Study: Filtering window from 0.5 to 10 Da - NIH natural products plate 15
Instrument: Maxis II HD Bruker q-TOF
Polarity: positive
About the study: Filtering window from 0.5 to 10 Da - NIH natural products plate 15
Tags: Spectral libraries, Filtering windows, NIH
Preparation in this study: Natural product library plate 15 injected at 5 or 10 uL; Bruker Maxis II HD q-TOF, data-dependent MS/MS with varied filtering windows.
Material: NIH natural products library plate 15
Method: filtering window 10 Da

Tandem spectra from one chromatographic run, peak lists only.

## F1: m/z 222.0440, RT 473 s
202.0020 100
208.0293 55
196.9599 53
217.1053 51
199.0273 48
220.0597 19
203.0234 19
207.0274 19
178.9465 18
165.0578 17

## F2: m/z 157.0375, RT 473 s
79.0217 100
116.0059 11
146.0063 8
125.0109 6
97.9698 6
81.0201 5
128.9500 5
113.9640 5
106.9964 4
80.0240 4

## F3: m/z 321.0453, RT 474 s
289.0173 100
321.0433 21
290.0198 18
291.0164 8
307.0264 7
162.9749 5
233.0282 4
180.9839 3

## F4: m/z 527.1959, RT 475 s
299.0919 100
327.0868 65
195.0652 56
359.1106 36
271.0959 27
219.0641 22
300.0976 15
331.1193 14
283.1002 13
328.0898 10

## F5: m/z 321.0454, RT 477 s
265.1585 100
281.1529 89
239.1066 68
223.1125 68
289.0159 65
238.0862 29
98.9763 24
176.9904 24
211.1134 24
162.9743 23

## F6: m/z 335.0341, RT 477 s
303.0057 100
317.0805 37
305.0038 32
304.0104 19
331.1910 11
318.0836 10
281.1547 5
306.0043 5
195.0650 5
239.1068 2

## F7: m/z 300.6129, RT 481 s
179.1069 100
281.1758 77
197.1181 70
299.0928 63
238.0835 60
229.0797 57
215.1277 55
257.2495 51
269.2137 36
239.1064 31

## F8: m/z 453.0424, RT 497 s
375.0242 100
223.0609 99
377.0223 36
376.0269 18
224.0644 8
378.0226 5
221.0921 2

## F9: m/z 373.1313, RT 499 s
373.1277 100
181.0510 3
178.0628 1
181.1230 1
109.1042 1
269.1264 1
328.1712 1
369.2640 1
358.0973 1
159.0298 1

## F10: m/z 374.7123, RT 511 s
159.0291 100
141.0180 33
286.6933 30
286.2367 23
268.2264 15
177.0391 14
111.1166 12
373.1279 10
287.1955 10
160.0324 8

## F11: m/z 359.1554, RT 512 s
195.0688 100
359.1521 74
191.0722 47
196.0698 13
192.0743 5
341.1384 3

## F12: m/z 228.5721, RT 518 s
217.0617 100
226.0686 88
224.1289 43
208.0564 13
225.1109 13
165.0533 13
218.0758 12
170.9571 12
141.9573 10
207.0376 9

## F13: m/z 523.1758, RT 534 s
523.1719 100
483.1798 20
281.1165 14
164.0350 10
189.0545 9
229.0889 6
484.1803 6
282.1219 5
127.0744 5
265.0807 5

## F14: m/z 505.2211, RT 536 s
178.0499 100
127.0755 98
164.0349 47
261.0873 42
136.0392 40
219.0751 30
247.0708 27
241.1438 16
179.0536 10
128.0791 10

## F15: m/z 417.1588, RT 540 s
221.0806 100
195.0656 88
389.1583 77
249.0742 16
390.1596 13
222.0829 13
337.1137 7
196.0668 7
369.1296 6
413.1162 5

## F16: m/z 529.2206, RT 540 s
200.0323 100
352.1736 80
364.1728 62
186.0177 32
301.0773 25
527.1989 25
127.0750 17
124.0383 17
524.1706 15
251.1254 14

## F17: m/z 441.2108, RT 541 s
131.0495 100
242.1175 14
366.1660 13
103.0533 11
132.0520 7
275.1373 7
301.0733 6
367.0803 6
185.0887 5
367.1661 5

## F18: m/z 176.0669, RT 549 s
149.0597 100
101.0026 38
121.0285 19
144.0328 17
150.0630 11
176.0672 10
126.0230 9
163.0407 8
103.0055 8
173.0796 6

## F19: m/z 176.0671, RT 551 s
101.0032 100
149.0598 72
121.0282 15
119.0489 15
173.0787 13
176.0679 13
103.0032 11
144.0325 10
102.0061 9
84.9968 9

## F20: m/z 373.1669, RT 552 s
195.0656 100
373.1642 82
205.0860 32
196.0701 10
177.0559 7
206.0915 5
355.1566 5
341.0794 4
342.0861 2

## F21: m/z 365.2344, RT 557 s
231.1391 100
161.0606 59
187.1138 42
213.1315 18
232.1401 16
189.1283 14
133.0648 11
203.1451 11
201.1303 8
361.1934 8

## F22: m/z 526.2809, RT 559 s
526.2755 100
276.1194 49
523.1778 42
524.1796 11
277.1237 7
337.1439 5
315.1575 4
464.2762 4
491.7119 3
491.2055 2

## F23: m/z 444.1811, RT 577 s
444.1769 100
367.1510 32
441.1956 31
384.1445 22
301.0709 22
165.0193 14
368.1573 8
391.2855 8
442.1899 5
287.1292 5

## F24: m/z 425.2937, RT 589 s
249.1855 100
267.1959 70
237.1856 58
237.1480 51
231.1749 41
407.2805 39
183.1752 26
250.1883 22
268.1991 20
171.1380 20

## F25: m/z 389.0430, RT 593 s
389.0380 100
339.1258 34
385.2185 28
246.1494 22
385.2491 20
387.2692 19
386.2223 16
149.0226 12
107.0869 10
246.9944 9

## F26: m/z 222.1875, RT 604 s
222.1861 100
217.1046 6
98.0593 5
178.9471 4
151.1150 3
180.9793 3
165.0556 2
196.9565 2
134.9558 2
83.0892 2

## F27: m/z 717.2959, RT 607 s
249.0787 100
389.1616 40
195.0670 24
221.0826 24
250.0806 12
417.1561 11
390.1646 9
317.1394 9
381.1344 8
222.0856 4

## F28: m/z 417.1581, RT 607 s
195.0667 100
221.0824 91
389.1602 57
338.1736 27
249.0766 17
390.1631 14
222.0853 13
196.0689 13
339.1765 6
223.0947 6

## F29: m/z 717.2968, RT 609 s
249.0778 100
389.1611 39
195.0668 24
221.0822 22
250.0805 13
417.1558 13
317.1391 11
390.1641 10
381.1343 9
418.1589 4

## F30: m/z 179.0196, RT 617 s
101.0032 100
141.9581 18
119.0491 17
159.9711 15
162.9743 11
163.0366 9
102.9996 8
113.9632 7
97.9687 6
91.0566 4

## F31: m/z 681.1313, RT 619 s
387.1823 100
369.1734 75
365.1930 74
261.0424 72
351.1619 44
369.2596 27
649.1028 25
337.2366 24
231.0312 21
243.0327 21

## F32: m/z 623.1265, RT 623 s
591.0953 100
623.1216 42
329.0118 40
592.0976 38
531.0750 28
559.0688 16
257.0442 15
275.0548 14
593.0943 12
563.0988 11

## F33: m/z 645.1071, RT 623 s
645.1039 100
591.0925 2
613.0754 2
623.1263 1
326.0176 1
614.0812 1
563.1039 1
592.0926 1
381.2212 1
341.1012 1

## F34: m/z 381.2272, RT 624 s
381.2221 100
379.1882 53
347.1712 7
310.0266 6
265.0092 6
301.1369 5
305.2384 5
86.0975 5
261.2150 5
191.1050 5

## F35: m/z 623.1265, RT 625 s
591.0956 100
623.1210 43
592.0984 38
329.0112 32
531.0737 19
559.0684 15
257.0448 14
593.0958 12
275.0544 11
563.0996 10

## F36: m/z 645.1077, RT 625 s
645.1028 100
335.2173 7
336.2224 2
591.1062 1
613.0735 1
327.0274 1
337.1043 1
223.0616 1
615.0744 1
563.1142 1

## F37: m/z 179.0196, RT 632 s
101.0032 100
141.9587 22
119.0495 20
159.9703 11
162.9748 8
146.0069 6
176.0686 6
91.0553 5
113.9642 5
97.9679 5

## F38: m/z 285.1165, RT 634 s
229.0522 100
285.1137 34
230.0541 13

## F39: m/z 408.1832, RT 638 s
352.1181 100
353.1209 25
408.1796 17
354.1248 5
406.2034 3

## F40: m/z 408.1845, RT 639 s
352.1181 100
353.1210 24
408.1800 18
406.2014 15
354.1254 4

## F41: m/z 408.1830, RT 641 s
352.1173 100
406.2008 59
353.1205 22
408.1794 20
354.1230 4

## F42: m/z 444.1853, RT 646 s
199.0167 100
220.9986 87
249.1829 37
201.0135 33
222.9958 23
200.0190 15
321.1263 9
267.0792 7
222.0025 7
153.1266 6

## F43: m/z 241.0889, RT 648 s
162.9745 100
180.9867 80
237.1618 21
135.1147 17
168.9190 17
123.1145 17
239.0908 16
236.1799 15
186.9292 15
215.0189 14

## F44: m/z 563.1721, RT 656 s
563.1671 100
253.0865 15
293.0796 15
271.0950 11
254.0889 7
199.0374 3
140.0676 3
152.9457 3
519.4840 2
294.0912 2

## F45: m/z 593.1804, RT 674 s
593.1776 100
283.0953 19
293.0786 13
323.0919 12
284.1037 5
229.0504 5
271.0973 4
511.3471 2
325.1114 2
324.0958 2

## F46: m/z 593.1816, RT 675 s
593.1785 100
283.0971 16
293.0779 12
323.0877 7
284.1012 4
517.3672 4
511.3389 3
325.1060 3
229.0519 2
324.0875 2

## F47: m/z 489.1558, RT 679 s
214.0604 100
489.1513 55
215.0657 21
213.0533 13
297.0732 11
283.0585 9
269.0782 6
299.0869 5
457.1238 4
216.0707 2

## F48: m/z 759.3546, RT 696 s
461.1934 100
321.1458 40
462.1958 37
322.1478 8
463.1991 7
319.2240 5

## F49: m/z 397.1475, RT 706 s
319.1307 100
392.2497 30
320.1321 19
163.0394 13
101.0036 10
337.1416 10
393.2529 8
395.2262 5
319.2259 5
121.1026 3

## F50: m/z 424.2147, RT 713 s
368.1491 100
369.1540 21
424.2102 13
301.0695 8
297.0986 4
352.1530 4
302.0760 3
165.0162 3
370.1521 3
421.2160 2

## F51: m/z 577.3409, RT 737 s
577.3341 100
251.1661 16
309.1662 10
233.1556 5
187.1489 3
234.1582 2
252.1647 2
181.1540 2
215.1418 2
173.1361 2

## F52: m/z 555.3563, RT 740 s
251.1651 100
233.1541 99
252.1679 25
229.0497 21
205.1594 21
163.1475 20
187.1478 20
269.1744 16
253.0850 15
234.1577 15

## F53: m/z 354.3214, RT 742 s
331.3037 100
313.2916 54
354.3177 35
131.0911 26
117.0727 22
295.2797 22
332.3074 20
113.0795 18
314.2952 13
99.0615 11

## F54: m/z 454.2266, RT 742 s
398.1591 100
399.1618 22
454.2245 17
257.0851 14
312.0879 6
296.0910 5
400.1652 4
258.0861 3
366.1398 3
173.1368 2

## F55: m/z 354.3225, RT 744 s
331.3035 100
313.2911 67
131.0892 25
332.3032 22
295.2821 20
113.0785 20
354.3206 19
147.0838 14
77.0062 14
314.2945 13

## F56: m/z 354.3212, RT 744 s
331.3028 100
313.2933 58
354.3188 29
131.0881 26
295.2824 19
101.0428 17
113.0769 16
314.2938 15
77.0061 14
97.1033 13

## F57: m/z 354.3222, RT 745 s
331.3000 100
313.2921 62
332.3035 30
354.3179 26
131.0891 24
117.0739 24
295.2809 23
113.0769 18
99.0616 18
314.2954 17

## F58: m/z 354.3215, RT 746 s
331.3028 100
313.2934 58
117.0741 37
332.3057 34
131.0895 34
354.3165 30
295.2826 29
113.0788 20
61.0105 14
314.2937 14

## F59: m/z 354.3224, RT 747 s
331.3036 100
313.2924 54
354.3172 32
332.3043 29
131.0896 25
113.0783 21
117.0725 18
295.2820 18
99.0621 14
77.0049 10

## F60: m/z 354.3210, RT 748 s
331.3021 100
313.2903 57
131.0885 35
99.0621 34
117.0727 27
332.3074 23
113.0777 23
295.2829 23
314.2959 21
354.3234 16

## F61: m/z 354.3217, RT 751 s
331.3002 100
313.2908 71
332.3053 40
354.3171 37
131.0876 31
117.0718 27
99.0621 26
295.2806 20
77.0063 14
129.0747 13

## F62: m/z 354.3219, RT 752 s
331.3021 100
313.2914 75
131.0882 41
99.0629 40
113.0791 39
354.3179 35
117.0730 32
332.3043 30
295.2831 22
147.0845 16

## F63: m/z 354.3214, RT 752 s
331.3033 100
313.2915 53
354.3195 34
113.0778 29
332.3075 22
295.2834 21
99.0629 21
131.0879 15
117.0738 14
333.3080 14

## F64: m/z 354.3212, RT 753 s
331.3023 100
313.2915 72
295.2817 26
354.3173 22
131.0880 21
332.3058 19
99.0632 15
77.0053 14
117.0737 13
113.0776 13

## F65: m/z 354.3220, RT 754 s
331.3028 100
313.2921 67
117.0730 30
332.3035 28
354.3180 26
113.0780 21
295.2805 17
131.0909 17
77.0054 16
99.0621 16

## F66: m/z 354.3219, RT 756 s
331.3032 100
313.2914 52
99.0632 29
332.3040 25
354.3197 25
113.0786 24
117.0733 23
131.0903 21
314.2941 15
77.0061 11

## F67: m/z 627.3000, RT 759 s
627.2943 100
591.2720 32
592.2794 14
549.2305 13
315.1599 8
295.1349 6
550.2310 5
593.2814 3
609.2828 3
297.1459 3

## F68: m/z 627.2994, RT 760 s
627.2939 100
591.2728 33
592.2784 12
549.2286 8
295.1368 6
593.2855 4
341.0792 3
550.2275 3
297.1469 3
622.0253 3

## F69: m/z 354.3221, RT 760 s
313.2924 100
331.3040 79
99.0621 45
117.0743 33
295.2813 32
131.0902 25
113.0773 24
75.0260 22
354.3181 21
77.0056 20

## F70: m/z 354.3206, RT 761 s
331.3015 100
313.2928 58
332.3048 29
131.0882 25
354.3183 24
295.2805 24
99.0642 23
117.0735 22
314.2953 21
113.0787 19

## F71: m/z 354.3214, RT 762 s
331.3009 100
313.2911 67
113.0784 33
332.3035 33
131.0898 26
117.0737 23
295.2870 23
99.0620 21
314.2983 19
77.0051 14

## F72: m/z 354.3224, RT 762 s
331.3016 100
313.2944 75
354.3215 41
113.0801 34
131.0891 29
99.0627 28
295.2799 24
333.3006 17
101.0424 16
77.0064 16

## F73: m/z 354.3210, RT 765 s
331.3022 100
313.2906 63
332.3061 28
131.0887 26
354.3184 23
99.0629 21
295.2791 19
77.0048 19
113.0777 19
117.0756 19

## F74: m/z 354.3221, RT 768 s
331.3017 100
313.2918 66
99.0623 32
295.2809 29
332.3051 29
131.0893 28
117.0738 27
113.0767 26
354.3170 24
314.2959 17

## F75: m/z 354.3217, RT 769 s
331.3020 100
313.2921 66
332.3054 36
117.0734 36
131.0880 31
354.3202 26
99.0624 22
295.2805 20
101.0425 17
314.2934 12

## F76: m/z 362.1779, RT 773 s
306.1125 100
307.1170 24
362.1745 11
308.1179 7
319.1570 3
301.1484 3

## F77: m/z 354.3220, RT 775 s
331.3021 100
313.2926 81
113.0781 33
117.0740 32
354.3199 31
131.0884 28
99.0625 25
295.2813 24
101.0425 21
314.2939 19

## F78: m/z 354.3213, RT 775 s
331.3011 100
313.2916 82
354.3171 45
99.0631 44
113.0786 34
131.0906 29
117.0740 28
332.3036 28
314.2922 26
295.2811 26

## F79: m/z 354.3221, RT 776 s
331.3032 100
313.2922 50
354.3175 31
295.2809 29
113.0789 27
332.3045 27
131.0887 21
117.0732 21
314.2934 17
99.0627 15

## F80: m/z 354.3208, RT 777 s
331.3028 100
313.2939 60
113.0788 29
354.3176 28
332.3060 24
295.2818 22
77.0065 21
99.0624 20
131.0883 20
117.0743 16

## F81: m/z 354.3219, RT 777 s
331.3014 100
313.2916 74
332.3036 37
113.0778 36
354.3221 30
131.0892 28
99.0635 28
117.0728 27
295.2830 20
75.0266 15

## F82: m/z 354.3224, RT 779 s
331.3034 100
313.2911 56
295.2805 27
354.3172 27
131.0888 27
117.0729 26
332.3027 25
113.0783 17
99.0623 16
314.2974 14

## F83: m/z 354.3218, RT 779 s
331.3029 100
313.2908 65
295.2801 36
354.3181 35
113.0786 27
131.0885 26
117.0724 26
332.3061 23
99.0622 21
147.0844 17

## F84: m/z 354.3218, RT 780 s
331.3023 100
313.2914 71
332.3066 33
295.2828 32
99.0622 30
131.0886 28
113.0792 26
314.2946 19
75.0269 17
117.0723 17

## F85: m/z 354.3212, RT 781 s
331.3024 100
313.2918 54
354.3197 30
295.2811 27
332.3054 25
117.0721 19
99.0623 19
131.0886 16
113.0781 16
77.0052 16

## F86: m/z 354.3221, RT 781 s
331.3019 100
313.2898 55
131.0878 35
113.0784 30
332.3035 24
295.2831 23
117.0731 17
77.0073 15
314.2966 13
75.0269 12

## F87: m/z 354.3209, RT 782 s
331.3020 100
313.2909 66
354.3203 30
295.2798 30
332.3073 25
113.0781 22
77.0059 21
99.0627 21
314.2936 19
117.0730 18

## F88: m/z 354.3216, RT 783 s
331.3014 100
313.2917 55
332.3059 31
354.3194 28
117.0717 26
99.0626 22
295.2809 20
113.0784 17
131.0881 15
77.0064 15

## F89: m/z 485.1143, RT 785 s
485.1119 100
223.0643 26
299.0619 12
225.0572 8
224.0641 7
297.0834 7
355.0690 5
281.0524 5
301.0628 4
356.0760 3

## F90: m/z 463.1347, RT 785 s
223.0642 100
299.0620 71
225.0478 39
355.0679 33
281.0512 29
297.0832 26
224.0654 23
300.0612 18
149.0443 16
301.0633 12

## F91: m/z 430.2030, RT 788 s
430.1991 100
374.1325 32
375.1394 13
376.1519 2
427.1972 2
427.3657 2
189.1678 2
375.2091 1
138.9927 1
324.3167 1

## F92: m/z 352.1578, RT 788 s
352.1542 100
331.3028 21
313.2902 16
284.0930 10
131.0897 8
113.0777 7
295.2816 6
332.3017 5
147.0856 5
117.0717 4

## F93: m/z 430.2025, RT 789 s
430.1974 100
374.1364 36
375.1418 4
427.2788 3
376.1454 3
301.0732 3
409.2676 3
377.1055 2
197.0828 2
426.3477 2

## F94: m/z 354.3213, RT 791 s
331.3021 100
313.2917 56
113.0773 29
295.2823 22
332.3046 21
99.0613 21
131.0883 20
354.3187 19
117.0723 18
314.2927 16

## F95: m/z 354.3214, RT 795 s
331.3029 100
313.2921 68
332.3055 29
117.0730 28
131.0885 27
354.3174 25
295.2822 25
99.0623 20
314.2917 19
113.0776 18

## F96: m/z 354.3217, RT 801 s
331.3015 100
313.2905 58
332.3061 30
354.3170 27
99.0622 25
338.3408 24
131.0877 24
113.0788 21
295.2809 21
117.0739 19

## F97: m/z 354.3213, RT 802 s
331.3017 100
313.2936 55
295.2840 36
131.0887 31
354.3180 30
332.3065 26
113.0786 25
338.3395 22
117.0733 22
314.2958 22

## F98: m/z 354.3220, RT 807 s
331.3034 100
313.2929 72
354.3191 34
117.0733 26
332.3061 26
99.0624 25
295.2808 25
131.0885 19
113.0783 17
314.2941 17

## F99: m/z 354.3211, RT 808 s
331.3037 100
313.2944 56
131.0884 32
354.3202 27
332.3050 26
295.2815 25
113.0781 22
99.0630 22
117.0727 19
95.0171 13

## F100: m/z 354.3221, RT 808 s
331.3029 100
313.2919 60
354.3186 29
295.2820 27
117.0731 22
113.0776 22
131.0887 20
314.2929 20
332.3069 18
99.0630 18
